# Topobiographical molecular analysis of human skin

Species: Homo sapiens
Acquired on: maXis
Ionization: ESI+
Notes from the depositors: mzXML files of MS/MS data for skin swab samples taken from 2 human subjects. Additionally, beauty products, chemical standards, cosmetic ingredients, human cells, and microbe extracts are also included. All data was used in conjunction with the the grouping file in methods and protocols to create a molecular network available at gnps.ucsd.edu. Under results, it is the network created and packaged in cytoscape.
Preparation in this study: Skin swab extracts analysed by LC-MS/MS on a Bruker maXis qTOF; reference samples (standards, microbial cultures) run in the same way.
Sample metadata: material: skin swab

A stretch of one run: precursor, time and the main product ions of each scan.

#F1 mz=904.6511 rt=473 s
111.0412:48 115.1100:59 116.1155:56 159.1112:43 173.1524:74 174.1535:56 175.1362:43 215.1323:50 229.1164:56 231.1934:100 232.1902:41 233.1735:44 289.2401:74 309.2216:59 331.2628:41 338.1847:43 341.2519:48 347.2780:61 348.2768:44 365.1506:63 380.3075:41 385.1031:46 385.2279:65 386.2432:56 456.3472:43 463.3570:41 535.3625:44 573.4008:48 629.3720:50 747.6749:44 821.4245:74 822.4103:52 887.6639:65 889.4869:43 902.3289:46 902.5857:46

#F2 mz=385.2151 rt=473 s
91.0525:30 111.0433:27 111.0789:28 117.0020:23 123.1142:30 127.1102:25 135.0860:30 175.0160:30 180.0277:32 203.1270:25 213.0755:25 238.0003:27 271.2263:23 287.1202:26 288.1753:27 358.2994:23 368.2687:25 382.2680:28 382.3535:33 383.2498:100 383.3176:28

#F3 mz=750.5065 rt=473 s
109.1014:2 115.1065:2 116.1155:2 124.1221:2 135.1042:2 149.0568:2 163.0739:2 173.1507:4 177.0947:2 223.1431:3 251.0469:5 269.7166:3 296.9453:2 298.7393:3 299.2348:4 301.2225:2 313.3080:2 330.7375:2 337.1049:5 340.1143:2 341.1637:2 356.7840:2 377.1902:4 385.2318:100 385.3150:3 386.2362:45 387.2395:7 393.2965:3 403.2415:2 404.2489:3 427.2575:2 515.3357:2 515.5388:2 532.3950:2 746.5876:9 747.5865:9

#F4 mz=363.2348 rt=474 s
99.1176:7 105.0321:14 106.0353:7 121.0263:8 149.0212:100 150.0246:12 151.0984:5 163.0724:16 164.0740:11 165.0833:3 167.0310:13 168.0352:3 190.0414:4 232.0813:3 243.0938:10 247.1293:10 248.1326:3 261.1519:3 265.1390:12 265.2514:3 266.1423:4 321.2085:3 336.3286:8 339.0996:5 340.1291:3 341.0280:4 361.2385:8 361.3266:4 363.2385:5

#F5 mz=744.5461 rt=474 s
117.0889:1 149.0222:4 173.1498:1 247.1302:6 248.1347:2 265.1434:3 363.2512:21 364.2537:8 365.2564:1 385.2328:100 386.2352:22 387.2360:1 403.2436:2 727.5674:2

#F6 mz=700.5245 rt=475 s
133.0840:9 161.1183:1 163.0738:2 177.1106:7 178.1124:2 221.1362:6 222.1405:1 225.2560:1 265.1653:3 269.2829:2 284.2639:2 289.2330:1 309.1936:4 313.3051:7 314.3118:2 327.1995:1 337.1037:100 337.2262:1 338.1054:28 339.1095:4 357.3333:4 358.3375:1 365.1283:1 371.2221:2 377.1971:2 385.2336:3 397.2366:1 402.3620:1 441.2760:1 459.2804:6 551.4421:1 577.2859:1 596.4772:1 683.5280:33 684.5332:21 685.5313:6

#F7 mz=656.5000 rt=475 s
89.0561:4 113.1308:2 117.0907:3 131.0689:3 133.0841:18 161.1158:4 177.1107:19 178.1131:3 221.1355:9 222.1385:3 225.2569:4 265.1637:8 269.2815:4 283.1750:4 309.1903:4 313.3097:19 314.3108:2 353.2167:7 354.2226:3 357.3346:12 359.3373:3 371.2246:3 415.2506:13 416.2526:5 417.2638:2 445.3866:2 508.4259:2 551.4576:3 595.4750:3 596.4722:2 639.5025:100 640.5063:57 640.5884:2 641.4515:2 641.5115:13 642.5162:2

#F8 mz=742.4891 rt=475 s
99.1129:2 149.0218:34 150.0229:3 167.0287:3 173.1516:4 197.1477:2 231.1951:2 233.1750:4 247.1312:24 248.1314:6 265.1435:10 273.2046:2 320.2260:2 326.1915:3 327.7625:2 337.1053:3 338.1083:3 362.2391:2 363.2515:100 363.3511:2 364.2547:28 365.1390:3 365.2561:6 377.1974:2 377.3013:3 378.3447:2 381.1043:3 385.2332:100 386.2522:8 397.2933:2 403.1985:2 403.2299:4 426.2643:2 427.2991:2 447.2788:2 522.3536:2

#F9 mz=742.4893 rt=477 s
99.1156:2 115.1087:1 117.0860:1 145.1234:1 149.0213:23 150.0252:7 173.1518:1 185.1265:1 188.0378:1 231.1916:1 233.1669:1 243.9352:1 247.1314:26 248.1339:5 265.1386:3 269.7192:2 299.2867:1 339.1070:1 363.2506:75 364.2529:22 365.2585:4 378.1358:1 380.1527:1 381.1027:2 381.2898:2 382.1104:2 383.3191:2 385.2331:100 385.3141:2 386.2345:5 403.2435:1 426.2522:2 441.2235:1 446.3080:1 688.4401:1 728.5494:1

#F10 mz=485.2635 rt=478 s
106.0292:22 109.1015:19 117.0645:25 161.0583:20 175.0214:22 177.0885:100 178.0930:41 179.0715:21 179.0976:25 185.1455:17 201.1090:22 211.1328:24 213.1483:20 225.0719:19 228.1306:22 245.0637:22 283.1955:24 284.2571:21 299.2454:22 316.6745:19 344.2889:20 385.2347:20 409.2344:25 441.2252:17 453.3837:21 467.3361:15 482.3419:18 483.3908:16

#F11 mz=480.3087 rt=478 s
101.0579:2 105.0326:14 106.0353:2 111.0446:3 123.0430:5 124.1200:1 129.0518:3 133.0624:2 133.0853:2 134.0619:2 177.0890:100 178.0925:11 179.0395:2 179.0954:1 183.0548:2 185.1130:1 201.1152:1 211.1328:2 239.1476:2 251.0432:2 269.2108:4 270.2130:2 323.1496:3 341.2669:17 354.2764:1 383.0578:2 383.3134:1 387.3501:2 435.3672:2 441.3237:1 442.2096:1 463.2677:2 463.3061:4 463.4031:3 464.2969:2 465.3171:2

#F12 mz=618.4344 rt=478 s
115.1066:43 126.0590:50 129.0544:34 129.0928:33 135.0813:38 149.0196:36 163.0705:38 169.1250:36 177.0889:34 179.1167:36 221.1372:34 239.1236:31 241.1393:43 261.1003:40 273.1651:64 313.2695:43 315.1726:40 317.1736:40 320.1483:31 359.3434:28 361.2218:34 373.2397:34 383.3225:36 401.2102:33 420.9567:41 429.2286:43 436.2305:34 465.3273:36 471.2733:33 573.4278:33 597.4752:38 598.4899:81 604.5375:28 615.5170:100 616.4430:28 616.5319:31

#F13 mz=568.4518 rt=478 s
105.0315:2 117.0895:1 133.0847:12 177.0910:5 177.1095:8 178.0926:1 178.1146:1 201.1081:1 221.1365:5 225.2556:2 239.1477:1 265.1634:2 269.2814:2 283.1721:2 309.1906:2 313.3081:8 314.3120:3 327.1999:12 328.2028:2 357.3347:9 358.3382:1 377.1949:1 463.3990:2 500.2437:2 507.4217:2 551.4504:100 552.4533:27 553.4561:7 554.4508:1

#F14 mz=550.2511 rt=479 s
89.0584:2 101.0592:2 105.0320:14 111.0427:6 112.0492:2 123.0424:2 128.0782:2 129.0534:5 133.0871:2 165.0881:2 177.0899:100 178.0923:18 179.0954:2 183.0974:4 185.1144:4 201.1111:25 202.1109:4 228.1346:3 255.1595:5 273.1685:2 309.1854:2 313.3076:4 327.2013:4 328.1879:4 328.6902:6 357.3323:2 377.1945:12 378.1983:4 383.2025:1 389.2122:2 401.2148:11 402.2187:3 428.2383:2 463.4061:3 473.2721:3 548.4913:2

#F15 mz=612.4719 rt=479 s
133.0839:9 153.1249:7 169.1922:6 177.1090:20 221.0692:7 221.1384:10 223.1611:9 226.2636:6 239.1459:7 265.1727:7 267.1536:7 279.1882:6 283.1788:9 283.2582:15 313.3077:9 357.3401:15 371.2278:16 383.1901:7 383.3497:6 396.3605:6 400.2390:7 402.2143:8 403.3355:6 427.3524:6 433.2499:6 435.2344:6 453.2651:6 453.3625:6 485.3105:9 507.4363:6 551.4561:11 576.0895:6 595.4757:100 595.5634:7 596.4772:33 597.4827:22

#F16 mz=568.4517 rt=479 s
105.0332:2 111.1145:1 117.0900:2 133.0844:8 141.1617:2 161.1138:1 177.1097:12 178.0931:1 178.1121:2 205.1422:1 221.1362:12 225.2584:2 239.1443:3 265.1637:5 269.2817:3 270.2831:1 283.1751:3 309.1884:3 313.3098:12 314.3126:2 327.1991:20 328.2024:3 337.1582:1 357.3337:7 358.3369:3 376.3441:1 401.3567:2 463.3963:1 464.4028:2 485.2794:1 507.4270:3 533.4390:2 551.4497:100 552.4527:35 553.4547:8 554.4598:2

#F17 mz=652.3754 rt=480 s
101.0588:8 105.0318:21 106.0366:2 111.0427:10 123.0425:4 129.0537:3 137.0928:1 147.0663:1 177.0899:100 178.0941:11 201.1113:11 202.1130:1 241.1768:2 313.2357:62 314.2394:11 315.2390:3 329.1570:3 337.1068:2 377.1946:52 378.1967:12 379.2010:2 395.2034:2 401.2152:5 441.2831:3 459.2928:2 505.2430:6 506.2466:2 513.3408:15 514.3431:4 515.3477:1 523.2491:5 524.2585:1 635.3771:12 636.3812:4

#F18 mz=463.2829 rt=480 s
101.0572:1 105.0326:19 106.0345:2 111.0429:3 123.0444:2 129.0534:6 133.0837:3 177.0901:100 178.0926:10 179.0974:1 239.1464:1 269.2100:2 270.2090:1 313.3078:1 341.2668:11 342.2682:3 383.3148:1

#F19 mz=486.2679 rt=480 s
105.0329:100 177.0925:22 178.0955:21 453.3538:18 466.4075:19

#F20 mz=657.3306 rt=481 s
101.0561:22 105.0320:67 111.0409:26 123.0436:13 123.0789:15 124.0447:22 129.0527:26 130.0545:15 177.0892:100 178.0907:23 200.0980:14 201.1106:12 210.0710:14 213.1162:14 223.0930:15 245.1383:13 256.1638:13 267.1620:12 306.1319:13 313.2322:27 314.2342:28 339.0885:13 345.1211:20 366.2114:13 377.1917:20 378.2023:24 379.2001:19 392.2407:15 482.2820:13 483.3786:13 524.2518:19 545.2441:23 546.2417:13 654.3998:17 655.1685:15 655.4943:17

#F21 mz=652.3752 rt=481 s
105.0298:28 109.0973:6 111.0423:20 123.0426:16 129.0569:6 137.0967:5 177.0887:100 178.0910:9 201.1082:18 260.1664:6 265.1089:6 307.1903:5 313.2341:79 314.2381:13 329.1134:6 337.1010:17 337.1729:5 338.1090:7 341.2608:6 345.1414:5 349.1680:6 377.1924:64 378.2024:11 401.2132:10 426.2637:7 453.3175:6 472.2144:7 487.2899:5 505.2414:8 513.3416:27 514.3487:17 515.3630:5 523.2496:12 635.3800:20 649.3962:7 650.5154:5

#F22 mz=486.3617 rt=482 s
105.0328:79 466.4090:100

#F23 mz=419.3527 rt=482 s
97.1001:6 99.1146:2 100.1217:3 103.0795:2 107.0689:6 111.1154:4 113.1342:6 114.1359:2 127.1471:5 133.0843:45 134.0879:2 135.0928:2 139.1435:2 141.1590:5 151.0951:13 155.1761:6 169.1909:4 171.1360:2 174.1098:2 177.1105:19 179.1140:2 195.1213:100 196.1234:9 197.1268:2 209.1269:2 225.2569:9 269.2847:2 313.3096:8 314.3146:2 314.3612:2 343.3340:2 357.3282:3 373.0612:2 375.3492:5 401.2163:3 417.1782:3

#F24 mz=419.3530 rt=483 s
107.0678:8 111.1171:4 113.1314:6 127.1479:5 133.0847:82 134.0905:6 139.1466:3 141.0278:3 141.1619:8 151.0942:13 152.0971:5 153.1602:4 155.0498:6 155.1786:3 156.1807:3 158.0988:3 167.1836:3 169.1940:7 177.1105:42 178.1153:6 183.2065:7 195.1210:100 196.1250:17 197.1288:5 207.1363:3 225.2565:11 226.2621:4 251.0438:5 269.2811:6 285.2836:3 313.3067:7 320.2542:3 331.3186:6 332.3168:3 375.3500:4 416.2989:3

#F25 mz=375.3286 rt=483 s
107.0688:8 108.0842:3 109.1017:3 111.1136:5 113.1324:3 127.1516:4 131.1087:3 133.0646:3 133.0848:37 134.0878:5 135.0876:2 141.1629:2 149.0244:3 150.8576:3 151.0954:100 151.1324:3 152.0973:5 155.1769:2 169.1931:2 181.0990:3 183.2054:3 195.1206:2 225.2575:7 269.2820:2 313.3115:2 318.1833:2

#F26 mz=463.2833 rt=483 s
101.0585:2 105.0322:16 106.0363:2 111.0430:3 123.0420:3 124.0455:1 129.0532:5 177.0898:100 178.0934:10 179.0959:1 269.2091:5 341.2663:13 342.2741:3 419.3745:2 461.2959:1

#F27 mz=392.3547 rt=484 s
107.0701:3 111.1152:2 125.1312:1 127.1469:2 133.0845:25 134.0886:2 141.1607:2 151.0955:100 152.0979:7 153.1005:1 155.1777:2 169.1926:1 225.2554:4 269.2802:2 313.3074:4 314.3109:1 375.3454:93 376.3484:20 377.3527:3

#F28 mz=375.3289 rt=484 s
97.1010:10 99.1175:5 107.0714:14 111.1160:5 112.1186:6 113.1279:7 117.0880:4 127.1483:5 133.0839:44 133.1196:5 134.0858:4 141.1646:12 149.0215:22 151.0950:100 152.0970:8 153.1002:4 155.1768:11 167.1034:4 169.1919:9 176.1488:4 191.1787:5 211.1182:4 247.1282:4 269.2842:4 313.3051:5

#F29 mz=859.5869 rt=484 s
139.1083:2 251.0410:3 269.7222:2 296.1784:2 341.2593:2 347.2536:1 349.1605:1 357.1859:2 367.2203:2 375.3440:9 376.3519:3 377.1913:2 392.3738:2 393.3719:1 393.9751:2 397.2614:2 397.3263:100 398.3296:29 399.3368:3 402.3337:2 409.2824:3 422.3894:2 429.3437:3 480.2800:2 481.3368:2 485.2857:14 486.2942:8 487.2885:2 497.3608:2 509.3865:2 528.3384:2 529.2711:5 530.2847:3 560.3505:2 619.2036:2 831.1226:2

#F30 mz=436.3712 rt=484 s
95.0859:5 98.9783:7 105.0712:5 112.0828:4 119.0843:4 133.0824:15 134.0882:4 139.1458:4 141.1618:4 149.0292:5 153.0309:6 154.8740:4 155.0110:13 171.1091:4 175.0186:4 177.1097:9 181.0000:6 183.0977:5 186.0961:4 187.1499:5 195.1207:52 226.2664:4 251.1198:4 269.2849:4 285.1862:4 294.1938:4 301.2122:5 313.3085:6 393.3558:4 416.3312:5 417.3322:4 419.3697:100 420.3736:31 420.4986:4 422.3771:4 433.2414:4

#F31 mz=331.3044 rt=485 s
105.0333:24 107.0685:100 108.0738:6 109.1014:7 111.1188:9 113.1313:8 123.1120:6 126.1393:6 127.1506:6 129.0678:6 141.1605:6 149.0576:65 150.0626:7 151.0627:6 207.0962:6 214.1129:5 239.2380:5 247.2001:6 267.0190:6 293.0287:6 297.2571:6 313.3186:5 314.2942:5 317.0848:6

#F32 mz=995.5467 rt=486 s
111.0422:28 125.0542:27 177.0842:30 215.1253:49 227.1195:27 269.1250:35 282.2526:28 287.1402:27 315.1865:27 341.0866:33 341.2629:38 342.2615:28 385.2982:31 396.7423:31 427.2165:33 455.2266:36 507.3110:32 509.3030:41 510.2753:40 529.2761:67 530.2733:30 563.3527:36 655.3201:42 669.3401:35 670.3307:31 700.2163:42 709.4122:47 710.4089:35 723.3901:100 869.4410:38 870.4487:75 909.5314:52 923.5253:63 990.6360:53 991.6351:59 993.6561:51

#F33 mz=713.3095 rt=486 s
105.0331:23 111.0435:7 161.1163:7 165.0848:7 175.1318:8 177.0900:30 184.1214:8 196.9950:18 243.1532:7 269.2425:7 273.1682:10 305.1135:8 331.3206:33 332.3255:12 337.1006:63 338.1028:13 348.3399:9 353.3003:100 354.3012:18 363.2517:7 363.3077:7 365.1331:55 366.1410:7 367.1397:10 377.1907:17 378.1941:13 379.1984:8 386.2315:8 399.1757:10 399.2518:10 408.2400:13 417.1895:11 492.7779:7 577.2949:9 637.4655:8 711.3610:8

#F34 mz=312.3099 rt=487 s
105.0318:63 126.0925:37 143.9999:31 149.0588:100 193.1511:32 226.2187:31 259.1573:48 271.2625:65 273.1420:31 310.3155:31

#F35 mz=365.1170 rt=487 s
93.0324:10 130.0727:10 142.1616:10 149.0214:100 150.0219:8 162.0970:11 165.0772:11 179.1087:10 204.2281:13 236.9649:10 243.0978:18 267.0386:10 281.8721:9 305.0894:11 322.1179:10 327.0681:9

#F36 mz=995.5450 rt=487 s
105.0712:25 129.0536:100 147.0626:28 202.1140:35 219.1284:24 255.1601:36 441.2130:23 455.2249:27 469.2390:26 485.2865:26 529.2802:38 530.2705:30 533.3776:32 549.3525:29 563.3563:24 580.0283:25 583.2698:23 629.3575:32 635.3803:34 669.3453:43 695.4067:50 709.4182:38 709.6232:23 763.4595:33 777.4053:39 778.4169:28 830.4698:28 831.4689:28 869.4551:68 870.4474:26 871.4662:29 909.5087:37 910.4999:31 990.6807:28 991.6354:57 992.6404:63

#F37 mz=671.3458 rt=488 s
105.0319:49 111.0413:26 111.0781:16 123.1143:19 141.1114:33 161.0735:17 177.0884:100 177.1161:18 178.0917:29 213.1124:26 229.1437:16 231.0739:16 233.0861:19 270.2092:18 292.2943:16 312.3167:21 315.1240:18 325.1886:24 325.2657:22 329.2543:16 337.1037:16 337.2534:16 343.1537:17 365.1510:16 377.1863:19 379.1992:33 384.2612:16 385.2827:24 385.3220:20 401.2159:32 402.2097:16 463.3952:17 599.7874:16 639.4460:26 667.4201:48 669.4401:16

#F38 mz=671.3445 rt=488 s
101.0608:23 105.0305:60 106.0358:76 111.0423:24 123.0414:23 145.9580:24 149.0559:25 149.1336:31 156.0888:26 177.0916:52 178.0940:100 178.9995:34 181.1204:23 184.0864:31 201.1174:27 243.0850:25 283.2656:25 290.0787:25 309.1174:25 311.2422:25 327.2545:60 328.2485:44 337.1022:37 345.1266:42 346.1430:33 366.1364:31 377.1840:61 395.2705:35 423.1889:24 485.2774:24 646.1970:24 651.4182:32 652.4537:43 655.5145:26 668.5219:27 669.3817:24

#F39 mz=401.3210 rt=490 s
104.0608:13 120.9356:13 121.0974:14 125.0920:12 131.0871:11 141.0850:11 141.1642:14 145.1006:11 151.0945:13 170.1192:11 173.1169:12 177.0921:11 189.1242:11 189.9974:11 196.1216:11 199.0716:13 199.1093:11 199.1429:16 228.1785:11 229.1887:13 253.0105:12 291.2667:16 365.3160:17 381.3501:17 383.3356:24 383.4040:11 384.3268:7 385.2816:24 398.2814:26 399.2496:100 399.2908:20

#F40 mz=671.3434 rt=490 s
98.9810:50 101.0580:76 103.0492:54 105.0324:46 123.0436:40 137.0943:46 163.0733:46 173.0751:42 177.0886:60 178.0883:42 183.1139:46 187.0792:42 194.1664:48 225.1165:42 231.1160:44 233.0757:40 261.1030:42 273.1123:44 281.2419:100 289.2328:46 293.1649:44 305.1830:42 307.1506:80 311.2193:68 313.3162:46 327.1879:48 329.2576:66 366.1429:44 385.2748:54 395.1954:48 428.1704:46 482.3169:42 485.3081:44 495.2791:60 635.2313:44 651.4283:46
